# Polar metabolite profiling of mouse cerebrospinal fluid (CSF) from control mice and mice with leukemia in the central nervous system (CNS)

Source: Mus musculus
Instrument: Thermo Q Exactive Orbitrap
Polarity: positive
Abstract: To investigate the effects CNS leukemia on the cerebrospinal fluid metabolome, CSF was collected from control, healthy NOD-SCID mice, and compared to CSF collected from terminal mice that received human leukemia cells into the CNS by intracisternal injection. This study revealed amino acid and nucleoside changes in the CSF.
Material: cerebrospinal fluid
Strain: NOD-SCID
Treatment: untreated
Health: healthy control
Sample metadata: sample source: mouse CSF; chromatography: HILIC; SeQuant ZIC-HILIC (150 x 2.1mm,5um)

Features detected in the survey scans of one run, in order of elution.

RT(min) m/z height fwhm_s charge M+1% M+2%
1.74 417.245 4.3e5 14 - - -
1.74 850.248 4.1e5 13 - - -
1.74 434.273 4.1e5 16 - - -
1.74 364.341 3.9e5 13 - - -
1.74 643.379 3.9e5 14 1 39 -
1.74 421.346 3.4e5 11 - - -
1.74 506.331 3.1e5 8 - - -
1.74 478.300 2.9e5 13 - - -
1.74 408.367 2.7e5 18 - - -
1.74 893.978 2.2e5 6 - - -
1.74 452.393 1.9e5 13 - - -
1.74 408.248 1.9e5 8 - - -
1.74 471.305 1.7e5 6 - - -
1.77 340.260 2.6e6 14 - - -
1.77 312.229 2.0e6 13 1 13 -
1.77 474.232 1.7e6 14 1 22 -
1.77 465.342 1.3e6 13 1 32 -
1.77 74.095 9.4e5 14 - - -
1.77 430.242 9.1e5 14 1 27 -
1.77 437.311 7.1e5 14 - - -
1.77 335.009 5.4e5 8 - - -
1.77 406.242 5.3e5 16 - - -
1.77 565.244 4.9e5 13 - - -
1.77 759.011 4.8e5 8 - - -
1.77 74.097 4.3e5 16 - - -
1.77 409.280 4.2e5 14 - - -
1.77 505.410 4.1e5 10 - - -
1.77 482.404 2.8e5 13 - - -
1.77 456.331 2.7e5 13 - - -
1.77 386.732 2.6e5 11 - - -
1.77 378.238 2.3e5 6 - - -
1.80 140.010 8.7e5 14 - - -
1.80 785.306 7.8e5 11 - - -
1.80 393.258 5.9e5 13 - - -
1.80 421.287 4.2e5 11 - - -
1.80 291.252 3.1e5 6 - - -
1.80 428.300 3.0e5 8 - - -
1.80 751.510 2.3e5 8 - - -
1.82 211.109 1.2e6 14 - - -
1.82 275.112 1.1e6 13 - - -
